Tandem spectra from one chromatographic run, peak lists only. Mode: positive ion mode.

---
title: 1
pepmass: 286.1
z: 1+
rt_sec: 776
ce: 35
masses: [124.1, 125.1, 153.1, 175.0, 250.1, 268.3]
heights: [999, 21, 53, 22, 47, 40]

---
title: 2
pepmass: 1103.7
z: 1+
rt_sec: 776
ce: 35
masses: [339.2, 485.4, 486.3, 607.2, 632.5, 647.3, 648.3, 649.3, 665.3, 666.4, 667.4, 834.2, 892.5, 893.5, 1043.4, 1044.5, 1083.7, 1084.7]
heights: [77, 138, 117, 94, 78, 228, 160, 70, 999, 427, 98, 74, 155, 68, 391, 199, 273, 110]

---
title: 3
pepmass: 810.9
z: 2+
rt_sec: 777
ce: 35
masses: [666.1, 667.0, 679.8, 680.5, 722.7, 723.5, 736.4, 737.1, 788.1, 789.0, 793.2, 794.1, 994.7, 1065.5, 1066.6, 1164.6, 1165.6, 1221.6]
heights: [257, 77, 472, 510, 264, 84, 867, 999, 210, 92, 115, 104, 75, 166, 70, 311, 154, 122]

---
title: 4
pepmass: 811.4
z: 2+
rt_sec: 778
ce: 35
masses: [666.1, 667.0, 680.1, 681.1, 722.7, 723.5, 727.6, 736.6, 737.6, 788.2, 793.2, 794.1, 1065.6, 1066.6, 1164.6, 1165.6, 1166.6, 1221.6]
heights: [160, 45, 521, 140, 162, 55, 49, 999, 172, 197, 56, 46, 83, 48, 202, 84, 44, 89]

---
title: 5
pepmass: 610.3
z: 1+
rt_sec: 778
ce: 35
masses: [195.1, 224.2, 236.1, 365.3, 366.3, 368.2, 396.6, 397.3, 398.3, 399.4, 436.2, 448.3, 449.3, 450.3, 577.4, 578.3, 591.3, 592.3]
heights: [140, 39, 86, 111, 54, 113, 75, 982, 256, 45, 145, 999, 261, 62, 261, 71, 54, 43]

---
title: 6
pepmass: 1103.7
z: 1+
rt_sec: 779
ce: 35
masses: [339.1, 485.3, 486.3, 536.3, 607.2, 608.5, 647.4, 665.4, 666.4, 667.3, 891.7, 892.6, 893.5, 1043.5, 1044.5, 1045.4, 1083.7, 1084.8]
heights: [65, 155, 115, 61, 91, 55, 133, 999, 343, 56, 100, 171, 60, 306, 155, 68, 214, 152]

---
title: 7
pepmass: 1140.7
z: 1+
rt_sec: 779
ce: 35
masses: [914.6, 1010.7, 1011.5, 1053.6, 1054.6, 1081.6, 1082.6, 1083.6, 1084.8, 1121.7, 1122.7, 1123.7, 1124.6]
heights: [28, 65, 20, 44, 32, 999, 694, 220, 87, 398, 288, 135, 25]

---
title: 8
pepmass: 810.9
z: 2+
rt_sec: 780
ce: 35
masses: [666.2, 667.1, 679.9, 680.6, 681.5, 722.6, 727.7, 736.6, 737.6, 787.8, 788.6, 793.1, 793.9, 1065.4, 1164.6, 1165.6, 1221.6, 1222.7]
heights: [160, 45, 357, 319, 52, 183, 66, 999, 184, 68, 90, 67, 57, 85, 198, 121, 100, 56]

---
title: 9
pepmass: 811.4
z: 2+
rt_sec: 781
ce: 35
masses: [665.9, 666.5, 680.1, 681.1, 722.7, 727.9, 736.4, 737.1, 738.1, 788.2, 789.0, 793.3, 1065.5, 1066.5, 1164.6, 1165.7, 1221.7, 1222.7]
heights: [171, 83, 848, 257, 226, 107, 817, 999, 89, 258, 73, 148, 129, 85, 265, 173, 145, 119]

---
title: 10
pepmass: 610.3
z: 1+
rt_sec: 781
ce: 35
masses: [195.2, 224.2, 236.2, 365.3, 366.4, 368.3, 397.2, 398.3, 434.2, 436.2, 437.3, 448.2, 449.3, 450.4, 577.3, 578.4, 591.4, 592.4]
heights: [124, 32, 92, 125, 49, 103, 999, 219, 32, 131, 33, 965, 213, 37, 244, 74, 32, 30]

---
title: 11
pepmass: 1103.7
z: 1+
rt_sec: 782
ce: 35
masses: [339.3, 372.2, 485.4, 486.3, 607.4, 632.2, 647.3, 648.2, 665.4, 666.4, 667.3, 892.4, 893.6, 1043.5, 1044.5, 1045.6, 1083.7, 1084.7]
heights: [67, 50, 130, 128, 65, 73, 259, 80, 999, 367, 53, 98, 51, 256, 211, 55, 140, 116]

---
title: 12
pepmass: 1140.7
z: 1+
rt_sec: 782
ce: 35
masses: [1010.4, 1011.6, 1053.7, 1054.7, 1081.6, 1082.7, 1083.6, 1084.7, 1111.8, 1112.8, 1121.7, 1122.7, 1123.7]
heights: [46, 34, 25, 32, 999, 595, 224, 66, 41, 23, 444, 184, 78]

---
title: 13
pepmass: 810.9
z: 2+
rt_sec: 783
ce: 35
masses: [666.1, 679.9, 680.6, 722.7, 736.4, 737.1, 738.1, 788.2, 792.9, 793.7, 994.5, 1065.5, 1066.6, 1164.5, 1165.6, 1166.6, 1221.7, 1222.7]
heights: [356, 629, 618, 272, 999, 908, 93, 333, 128, 107, 86, 135, 75, 324, 180, 64, 135, 88]

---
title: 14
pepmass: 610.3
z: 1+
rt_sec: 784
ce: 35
masses: [195.1, 236.2, 365.2, 366.3, 368.3, 395.0, 397.2, 398.3, 399.5, 434.4, 436.1, 437.3, 448.3, 449.4, 450.3, 577.3, 578.4, 592.3]
heights: [176, 80, 118, 37, 125, 31, 999, 277, 36, 42, 127, 29, 999, 272, 44, 260, 97, 32]

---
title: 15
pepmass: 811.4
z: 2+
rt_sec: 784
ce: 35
masses: [666.2, 680.1, 681.1, 722.4, 723.1, 728.0, 736.6, 737.6, 788.2, 793.2, 994.7, 1065.5, 1066.5, 1164.5, 1165.5, 1166.7, 1221.6, 1222.7]
heights: [182, 534, 124, 75, 72, 57, 999, 177, 147, 87, 50, 62, 76, 205, 101, 49, 90, 43]

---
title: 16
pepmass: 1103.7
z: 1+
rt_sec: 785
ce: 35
masses: [339.2, 485.3, 486.2, 504.2, 607.4, 632.4, 647.4, 648.6, 665.3, 666.3, 667.5, 745.4, 834.4, 892.5, 1043.5, 1044.5, 1083.6, 1084.6]
heights: [73, 127, 112, 70, 74, 81, 252, 75, 999, 437, 98, 61, 75, 166, 362, 181, 251, 137]

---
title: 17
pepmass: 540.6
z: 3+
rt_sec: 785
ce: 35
masses: [405.1, 491.5, 492.4, 498.1, 509.8, 525.1, 526.1, 583.2, 626.3, 680.0, 728.1, 736.6, 737.5]
heights: [22, 143, 21, 52, 90, 30, 24, 23, 24, 59, 21, 999, 165]

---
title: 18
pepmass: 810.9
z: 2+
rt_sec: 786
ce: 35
masses: [666.1, 679.8, 680.5, 722.7, 727.8, 736.6, 737.6, 788.2, 789.2, 793.3, 994.6, 1065.5, 1066.5, 1164.6, 1165.6, 1166.6, 1221.6, 1222.6]
heights: [131, 275, 368, 191, 82, 999, 240, 186, 54, 98, 62, 95, 54, 213, 129, 52, 95, 56]

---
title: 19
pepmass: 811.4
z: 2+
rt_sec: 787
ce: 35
masses: [666.0, 666.6, 680.1, 681.1, 722.6, 723.6, 736.6, 737.6, 788.2, 793.2, 994.6, 1065.5, 1066.6, 1164.7, 1165.7, 1166.7, 1221.7, 1222.7]
heights: [84, 94, 577, 124, 188, 51, 999, 233, 165, 61, 49, 65, 52, 168, 115, 50, 73, 83]

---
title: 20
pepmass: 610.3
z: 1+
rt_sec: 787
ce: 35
masses: [195.1, 236.3, 336.2, 365.2, 366.3, 368.2, 395.2, 397.2, 398.3, 399.4, 434.2, 436.2, 448.3, 449.3, 450.4, 577.3, 578.3, 593.3]
heights: [146, 60, 29, 138, 76, 106, 37, 999, 195, 34, 38, 130, 829, 253, 54, 220, 96, 29]

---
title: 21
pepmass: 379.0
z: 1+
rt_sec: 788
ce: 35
masses: [310.0, 311.0, 312.0]
heights: [999, 133, 295]

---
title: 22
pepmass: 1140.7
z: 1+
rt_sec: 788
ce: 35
masses: [879.7, 1010.7, 1053.6, 1081.6, 1082.6, 1083.7, 1084.9, 1111.8, 1121.7, 1122.8, 1123.9]
heights: [28, 60, 56, 999, 438, 167, 29, 27, 334, 142, 70]

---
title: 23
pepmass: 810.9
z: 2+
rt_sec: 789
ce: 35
masses: [666.1, 667.1, 679.9, 680.5, 681.5, 722.6, 727.7, 736.7, 737.6, 788.0, 788.8, 793.7, 994.5, 1065.5, 1164.6, 1165.6, 1221.7, 1222.7]
heights: [191, 64, 329, 375, 66, 154, 48, 999, 212, 128, 85, 91, 44, 94, 202, 126, 102, 67]

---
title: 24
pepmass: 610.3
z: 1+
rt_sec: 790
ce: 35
masses: [174.3, 195.1, 236.2, 365.3, 366.4, 368.2, 397.3, 398.3, 399.3, 434.4, 436.2, 437.3, 448.3, 449.3, 450.3, 577.4, 578.4, 592.3]
heights: [27, 127, 78, 127, 40, 99, 999, 214, 28, 40, 125, 41, 922, 249, 33, 233, 80, 26]

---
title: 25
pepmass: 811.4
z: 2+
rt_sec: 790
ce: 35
masses: [665.9, 666.9, 679.9, 680.6, 681.5, 722.4, 723.1, 727.7, 736.4, 737.1, 738.0, 788.2, 793.5, 1065.6, 1164.6, 1165.6, 1166.7, 1221.7]
heights: [240, 77, 445, 445, 96, 165, 128, 110, 957, 999, 145, 277, 92, 141, 325, 170, 77, 167]

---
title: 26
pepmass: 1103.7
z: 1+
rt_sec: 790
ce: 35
masses: [339.3, 485.4, 486.4, 504.1, 607.4, 647.4, 648.3, 665.4, 666.4, 667.4, 834.4, 891.8, 892.4, 893.4, 1043.5, 1044.6, 1083.8, 1084.8]
heights: [78, 122, 103, 94, 94, 234, 110, 999, 434, 136, 71, 56, 171, 54, 308, 194, 222, 90]

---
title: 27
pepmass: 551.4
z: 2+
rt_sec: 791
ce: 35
masses: [210.3, 324.2, 325.3, 439.0, 495.2, 518.8, 632.5, 633.4, 666.5, 760.3, 778.4, 779.4, 780.1, 859.6, 860.5, 874.6, 988.7, 989.5]
heights: [83, 732, 74, 55, 122, 69, 53, 100, 51, 62, 999, 403, 87, 99, 74, 85, 102, 115]

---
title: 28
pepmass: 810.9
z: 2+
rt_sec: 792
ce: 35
masses: [665.8, 666.5, 679.9, 680.5, 681.4, 722.7, 727.8, 736.4, 737.1, 737.9, 788.1, 793.2, 994.6, 1065.5, 1164.6, 1165.6, 1221.6, 1222.6]
heights: [233, 244, 561, 542, 140, 316, 172, 917, 999, 103, 289, 151, 97, 120, 283, 222, 153, 107]

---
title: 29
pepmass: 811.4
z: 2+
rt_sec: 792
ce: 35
masses: [665.9, 666.5, 679.8, 680.6, 681.5, 722.7, 727.8, 736.3, 737.2, 788.1, 789.2, 793.7, 1065.6, 1164.6, 1165.6, 1166.7, 1221.7, 1222.8]
heights: [125, 104, 473, 487, 63, 230, 56, 819, 999, 248, 68, 102, 131, 260, 156, 97, 110, 54]

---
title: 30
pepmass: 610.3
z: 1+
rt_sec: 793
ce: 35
masses: [195.1, 236.2, 336.3, 348.3, 365.2, 366.3, 368.3, 395.3, 397.3, 398.3, 399.4, 436.3, 448.3, 449.4, 450.3, 577.3, 578.3, 592.4]
heights: [145, 74, 30, 31, 157, 63, 108, 32, 999, 248, 34, 96, 920, 244, 34, 258, 96, 27]

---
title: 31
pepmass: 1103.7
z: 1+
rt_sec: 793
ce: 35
masses: [485.3, 486.4, 504.2, 607.4, 608.4, 647.4, 648.4, 665.3, 666.4, 667.4, 834.3, 891.8, 892.4, 1043.4, 1044.4, 1045.3, 1083.5, 1084.6]
heights: [126, 119, 67, 161, 52, 208, 70, 999, 331, 70, 73, 66, 153, 317, 112, 64, 212, 147]

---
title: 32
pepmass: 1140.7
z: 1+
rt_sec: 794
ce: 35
masses: [1010.5, 1011.6, 1053.7, 1081.7, 1082.7, 1083.8, 1084.7, 1111.7, 1121.7, 1122.7, 1123.7, 1124.7]
heights: [64, 28, 57, 999, 520, 149, 45, 28, 344, 229, 97, 38]

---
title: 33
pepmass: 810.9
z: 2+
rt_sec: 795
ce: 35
masses: [665.8, 666.6, 679.8, 680.5, 722.4, 723.2, 727.7, 736.4, 737.1, 738.1, 788.1, 788.9, 793.7, 1065.5, 1164.6, 1165.6, 1221.6, 1222.7]
heights: [220, 240, 567, 487, 186, 148, 144, 999, 976, 84, 300, 76, 85, 131, 344, 198, 145, 102]

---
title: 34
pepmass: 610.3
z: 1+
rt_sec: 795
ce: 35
masses: [174.2, 195.1, 224.3, 236.2, 365.2, 366.3, 368.4, 396.5, 397.3, 398.3, 399.4, 436.3, 437.2, 448.2, 449.2, 450.4, 577.3, 578.4]
heights: [34, 158, 29, 97, 140, 48, 92, 70, 999, 268, 45, 114, 34, 973, 247, 40, 237, 80]

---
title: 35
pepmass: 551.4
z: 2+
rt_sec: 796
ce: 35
masses: [210.2, 211.2, 291.5, 324.2, 325.3, 389.9, 438.5, 486.1, 495.1, 528.3, 535.3, 536.3, 632.4, 720.3, 778.4, 779.4, 859.7, 988.5]
heights: [93, 87, 80, 756, 129, 96, 191, 66, 87, 77, 70, 109, 102, 115, 999, 266, 256, 197]

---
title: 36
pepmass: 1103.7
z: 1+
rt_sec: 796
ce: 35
masses: [485.4, 486.3, 607.4, 647.3, 648.4, 665.3, 666.3, 667.5, 745.5, 746.5, 892.4, 893.4, 1043.4, 1044.6, 1045.5, 1083.6, 1084.6, 1085.7]
heights: [162, 115, 127, 185, 135, 999, 325, 63, 59, 58, 147, 64, 206, 171, 69, 203, 196, 63]

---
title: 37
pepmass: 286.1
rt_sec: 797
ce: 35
masses: [106.0, 107.1, 109.1, 122.0, 124.0, 125.2, 127.0, 175.0, 223.1, 244.1, 250.1, 251.2, 262.8, 267.5, 268.2, 269.2, 276.1, 277.9]
heights: [962, 54, 55, 32, 745, 36, 68, 101, 35, 48, 999, 141, 31, 176, 839, 213, 31, 29]

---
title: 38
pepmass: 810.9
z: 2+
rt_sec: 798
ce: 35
masses: [665.8, 666.7, 680.1, 680.9, 681.6, 722.4, 723.1, 727.5, 736.6, 737.5, 738.2, 788.2, 793.2, 1065.5, 1164.6, 1165.6, 1221.6, 1222.7]
heights: [98, 104, 540, 92, 42, 95, 101, 46, 999, 156, 57, 153, 82, 80, 186, 112, 90, 72]

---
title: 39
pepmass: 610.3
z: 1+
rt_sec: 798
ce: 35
masses: [195.2, 236.2, 365.3, 366.3, 368.4, 396.5, 397.3, 398.3, 399.4, 434.3, 436.1, 437.3, 448.3, 449.4, 450.3, 577.4, 578.3, 592.4]
heights: [163, 71, 125, 47, 93, 53, 924, 242, 61, 38, 161, 30, 999, 233, 37, 244, 85, 56]

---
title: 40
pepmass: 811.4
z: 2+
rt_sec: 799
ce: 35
masses: [666.0, 679.9, 680.6, 722.4, 723.0, 727.7, 736.7, 737.6, 788.2, 789.1, 793.6, 1065.6, 1066.7, 1164.6, 1165.7, 1166.6, 1221.6, 1222.6]
heights: [114, 309, 285, 83, 99, 61, 999, 219, 133, 50, 63, 89, 40, 146, 80, 49, 77, 43]

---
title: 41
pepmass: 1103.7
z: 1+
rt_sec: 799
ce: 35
masses: [485.3, 486.4, 607.3, 632.3, 647.4, 648.5, 665.3, 666.3, 667.4, 745.4, 746.4, 834.4, 892.4, 1043.5, 1044.6, 1083.5, 1084.5, 1085.7]
heights: [164, 105, 86, 63, 244, 63, 999, 322, 113, 67, 71, 75, 120, 381, 261, 197, 127, 77]

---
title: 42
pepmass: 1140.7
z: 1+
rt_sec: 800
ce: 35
masses: [914.4, 1011.7, 1053.7, 1081.0, 1081.7, 1082.7, 1083.7, 1084.8, 1111.8, 1121.7, 1122.7, 1123.8, 1124.9]
heights: [32, 25, 22, 25, 999, 667, 226, 51, 25, 358, 269, 56, 26]

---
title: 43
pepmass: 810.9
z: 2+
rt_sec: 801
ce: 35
masses: [308.3, 666.1, 680.1, 681.0, 722.6, 736.5, 737.1, 738.1, 788.1, 793.2, 994.5, 1065.5, 1066.5, 1164.6, 1165.7, 1166.8, 1221.6, 1222.7]
heights: [71, 301, 860, 194, 222, 999, 724, 90, 283, 105, 69, 142, 106, 247, 204, 70, 114, 117]

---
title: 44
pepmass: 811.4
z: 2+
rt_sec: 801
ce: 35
masses: [666.2, 679.8, 680.5, 722.8, 728.1, 736.3, 737.1, 738.1, 788.1, 789.1, 793.6, 1065.6, 1066.5, 1164.6, 1165.6, 1166.6, 1221.6, 1222.6]
heights: [274, 490, 634, 315, 103, 969, 999, 97, 265, 83, 101, 154, 81, 332, 240, 79, 121, 88]

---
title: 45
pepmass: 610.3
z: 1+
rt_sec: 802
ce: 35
masses: [174.1, 195.1, 236.2, 365.3, 366.4, 368.3, 396.5, 397.3, 398.3, 399.3, 436.3, 437.3, 448.3, 449.3, 450.3, 577.3, 578.3, 592.5]
heights: [38, 182, 119, 166, 37, 101, 59, 886, 236, 39, 110, 50, 999, 228, 54, 271, 98, 42]

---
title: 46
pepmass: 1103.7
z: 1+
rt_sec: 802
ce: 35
masses: [391.3, 485.5, 486.3, 607.4, 632.3, 647.2, 648.3, 665.3, 666.4, 667.4, 834.4, 891.5, 892.4, 1043.4, 1044.5, 1045.7, 1083.6, 1084.8]
heights: [62, 188, 122, 99, 60, 191, 94, 999, 520, 77, 89, 65, 235, 441, 141, 121, 215, 180]

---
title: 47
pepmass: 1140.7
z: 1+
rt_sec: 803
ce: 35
masses: [1010.6, 1081.6, 1082.7, 1083.6, 1084.5, 1111.8, 1112.7, 1121.6, 1122.7, 1123.7, 1124.8]
heights: [21, 999, 572, 171, 61, 36, 43, 335, 150, 56, 24]

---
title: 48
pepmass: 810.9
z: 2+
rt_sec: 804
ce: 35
masses: [665.9, 666.6, 679.9, 680.6, 722.4, 723.2, 727.7, 736.6, 737.6, 787.8, 788.6, 793.6, 1065.5, 1066.6, 1164.6, 1165.6, 1221.6, 1222.7]
heights: [95, 98, 360, 425, 93, 117, 57, 999, 143, 79, 110, 58, 72, 66, 230, 122, 92, 69]

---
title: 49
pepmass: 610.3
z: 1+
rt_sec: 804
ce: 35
masses: [195.1, 236.2, 365.2, 366.3, 368.2, 397.3, 398.4, 399.4, 413.3, 434.3, 436.3, 437.3, 448.2, 449.3, 577.3, 578.4, 591.4, 592.4]
heights: [132, 64, 110, 40, 104, 999, 246, 31, 28, 49, 143, 35, 991, 202, 294, 67, 34, 53]

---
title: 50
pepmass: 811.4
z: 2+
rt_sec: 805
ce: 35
masses: [308.3, 665.9, 666.6, 679.9, 680.6, 722.6, 727.7, 736.4, 737.2, 738.2, 788.1, 793.5, 1065.6, 1066.6, 1164.6, 1165.6, 1166.7, 1221.6]
heights: [84, 128, 218, 660, 586, 247, 116, 999, 938, 113, 263, 183, 170, 109, 369, 163, 99, 155]

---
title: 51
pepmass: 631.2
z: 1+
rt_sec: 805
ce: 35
masses: [307.2, 407.2, 469.1, 469.9, 534.6, 611.7]
heights: [417, 21, 999, 66, 32, 23]

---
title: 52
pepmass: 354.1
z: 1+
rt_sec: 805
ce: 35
masses: [145.2, 162.1, 163.1]
heights: [59, 999, 42]

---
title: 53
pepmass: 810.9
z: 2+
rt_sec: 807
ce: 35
masses: [308.3, 666.1, 680.1, 681.0, 722.6, 727.7, 736.7, 737.6, 788.2, 792.9, 793.6, 1065.5, 1066.6, 1164.6, 1165.6, 1166.6, 1221.6, 1222.6]
heights: [40, 166, 559, 118, 173, 94, 999, 240, 171, 45, 52, 87, 45, 183, 119, 53, 103, 77]

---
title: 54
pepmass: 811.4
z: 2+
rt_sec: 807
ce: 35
masses: [665.9, 666.5, 680.1, 681.0, 722.7, 727.7, 736.6, 737.5, 788.2, 793.2, 794.1, 994.5, 1065.6, 1066.5, 1164.6, 1165.6, 1221.6, 1222.6]
heights: [115, 109, 724, 151, 165, 62, 999, 343, 203, 101, 47, 49, 86, 77, 261, 148, 84, 75]

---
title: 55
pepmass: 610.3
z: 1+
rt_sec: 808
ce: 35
masses: [195.1, 224.2, 236.2, 365.2, 366.2, 368.2, 396.5, 397.2, 398.3, 434.3, 436.2, 448.3, 449.4, 450.3, 577.3, 578.2, 591.3, 592.4]
heights: [164, 29, 103, 137, 43, 123, 54, 955, 243, 36, 133, 999, 249, 38, 259, 100, 31, 34]

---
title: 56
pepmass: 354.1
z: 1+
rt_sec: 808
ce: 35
masses: [145.1, 162.1, 163.1]
heights: [64, 999, 61]

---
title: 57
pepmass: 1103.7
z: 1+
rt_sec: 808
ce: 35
masses: [485.5, 486.4, 514.3, 607.5, 637.4, 647.3, 648.5, 665.3, 666.3, 667.3, 745.4, 891.3, 892.5, 893.6, 1043.5, 1044.5, 1083.6, 1084.8]
heights: [143, 103, 44, 146, 43, 176, 77, 999, 351, 50, 77, 49, 121, 61, 376, 183, 202, 121]

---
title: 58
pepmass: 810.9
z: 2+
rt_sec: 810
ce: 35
masses: [666.0, 680.1, 681.1, 722.6, 723.5, 727.5, 736.7, 737.6, 788.2, 793.2, 994.6, 1065.5, 1066.5, 1164.6, 1165.8, 1166.8, 1221.6, 1222.7]
heights: [116, 610, 124, 181, 38, 41, 999, 150, 149, 58, 49, 83, 44, 166, 116, 42, 69, 73]

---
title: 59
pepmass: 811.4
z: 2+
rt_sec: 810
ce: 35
masses: [665.9, 666.6, 680.1, 681.1, 722.4, 723.1, 727.8, 736.6, 737.6, 788.2, 789.3, 793.1, 1065.5, 1164.6, 1165.7, 1166.7, 1221.6, 1222.6]
heights: [114, 92, 550, 97, 57, 95, 69, 999, 201, 199, 51, 65, 70, 173, 110, 55, 70, 68]

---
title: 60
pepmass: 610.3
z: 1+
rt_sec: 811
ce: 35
masses: [195.2, 236.2, 365.3, 366.4, 368.3, 369.3, 395.3, 397.3, 398.3, 399.4, 436.2, 448.3, 449.3, 450.3, 577.4, 578.4, 592.3, 593.6]
heights: [155, 64, 134, 45, 131, 33, 32, 999, 249, 28, 132, 989, 237, 30, 217, 90, 39, 32]

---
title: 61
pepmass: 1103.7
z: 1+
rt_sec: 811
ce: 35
masses: [339.3, 485.0, 485.8, 487.2, 504.4, 607.4, 647.4, 665.4, 666.4, 667.3, 745.5, 778.4, 892.5, 1043.6, 1044.6, 1083.6, 1084.7, 1085.8]
heights: [100, 95, 77, 146, 67, 143, 281, 999, 338, 110, 53, 74, 128, 315, 182, 196, 148, 86]

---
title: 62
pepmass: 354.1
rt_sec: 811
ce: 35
masses: [145.1, 162.1, 163.1]
heights: [65, 999, 126]

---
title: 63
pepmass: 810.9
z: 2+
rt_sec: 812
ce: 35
masses: [666.1, 667.0, 679.9, 680.6, 722.4, 723.1, 727.7, 736.4, 737.1, 738.2, 788.2, 793.7, 1065.5, 1066.6, 1164.6, 1165.6, 1221.6, 1222.6]
heights: [240, 80, 525, 416, 152, 107, 118, 906, 999, 88, 268, 102, 153, 68, 347, 206, 141, 117]

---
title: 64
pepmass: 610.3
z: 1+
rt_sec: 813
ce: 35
masses: [174.2, 195.2, 224.3, 236.2, 365.3, 366.3, 368.4, 396.4, 397.3, 398.4, 436.2, 437.3, 448.3, 449.3, 450.4, 577.3, 578.4, 591.4]
heights: [31, 152, 27, 58, 142, 52, 90, 60, 999, 218, 133, 32, 997, 223, 39, 201, 80, 28]

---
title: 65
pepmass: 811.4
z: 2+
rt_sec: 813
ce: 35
masses: [666.1, 667.0, 679.9, 680.6, 722.7, 727.6, 736.6, 737.6, 788.1, 789.1, 793.3, 794.4, 1065.5, 1164.6, 1165.7, 1166.7, 1221.6, 1222.6]
heights: [168, 56, 353, 349, 137, 41, 999, 230, 154, 40, 73, 44, 81, 199, 105, 41, 73, 54]

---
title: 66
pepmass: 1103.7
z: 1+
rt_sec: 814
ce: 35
masses: [339.1, 485.3, 486.3, 607.3, 632.5, 647.3, 648.5, 665.4, 666.3, 667.3, 834.3, 891.5, 892.4, 1043.4, 1044.5, 1083.6, 1084.7, 1085.7]
heights: [100, 124, 128, 134, 63, 222, 95, 999, 400, 71, 100, 87, 193, 433, 262, 246, 160, 64]

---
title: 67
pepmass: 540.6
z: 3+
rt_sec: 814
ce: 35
masses: [475.0, 482.1, 491.3, 491.9, 498.0, 509.8, 525.6, 582.9, 680.1, 736.6, 737.6, 808.3]
heights: [20, 30, 109, 49, 87, 83, 50, 40, 81, 999, 257, 20]

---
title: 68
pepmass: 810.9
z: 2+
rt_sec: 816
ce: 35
masses: [666.2, 680.1, 681.1, 722.7, 727.6, 736.6, 737.6, 788.3, 789.3, 793.2, 794.1, 994.4, 1065.5, 1066.5, 1164.6, 1165.5, 1221.6, 1222.8]
heights: [218, 650, 119, 154, 55, 999, 186, 162, 53, 69, 54, 92, 80, 48, 153, 98, 104, 49]

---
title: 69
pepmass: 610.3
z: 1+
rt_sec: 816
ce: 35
masses: [195.2, 236.2, 365.3, 366.3, 368.3, 395.3, 396.6, 397.3, 398.4, 399.3, 434.2, 436.2, 448.3, 449.3, 450.2, 577.3, 578.3, 592.5]
heights: [155, 77, 124, 47, 104, 31, 101, 863, 208, 35, 33, 137, 999, 208, 36, 232, 88, 32]

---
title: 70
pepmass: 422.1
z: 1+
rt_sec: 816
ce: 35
masses: [202.1, 204.3, 230.2, 231.2, 248.1, 249.2, 376.2, 377.2]
heights: [38, 62, 999, 117, 941, 142, 437, 78]

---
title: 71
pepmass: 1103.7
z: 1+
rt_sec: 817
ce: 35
masses: [339.2, 485.6, 486.4, 487.4, 504.3, 607.4, 632.4, 647.4, 648.4, 665.3, 666.4, 892.4, 1043.4, 1044.5, 1045.6, 1083.6, 1084.7, 1085.8]
heights: [84, 170, 158, 77, 79, 137, 79, 252, 122, 999, 525, 175, 426, 302, 70, 212, 173, 127]

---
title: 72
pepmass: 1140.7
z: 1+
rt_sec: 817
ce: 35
masses: [1010.5, 1053.7, 1081.7, 1082.7, 1083.7, 1084.7, 1112.6, 1121.6, 1122.8, 1123.5, 1124.2, 1124.9]
heights: [51, 29, 999, 430, 175, 48, 35, 308, 210, 53, 29, 23]

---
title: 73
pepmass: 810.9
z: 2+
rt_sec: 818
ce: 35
masses: [665.9, 666.5, 680.1, 681.0, 722.7, 727.8, 736.6, 737.6, 788.0, 788.7, 793.2, 994.5, 1065.6, 1164.5, 1165.6, 1166.6, 1221.7, 1222.7]
heights: [135, 143, 681, 104, 154, 41, 999, 201, 165, 66, 90, 45, 100, 185, 129, 46, 72, 59]

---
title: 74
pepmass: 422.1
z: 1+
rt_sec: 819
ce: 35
masses: [202.1, 204.2, 230.2, 231.1, 248.1, 249.2, 376.2, 377.3]
heights: [46, 51, 999, 125, 895, 147, 411, 83]

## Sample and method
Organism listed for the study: Solanum melongena
MS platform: LTQ-FT (Thermo Fisher Scientific)
Sample: cultivar: Senryounigou; organism: Solanum melongena; tissue: flesh of fruit
Project: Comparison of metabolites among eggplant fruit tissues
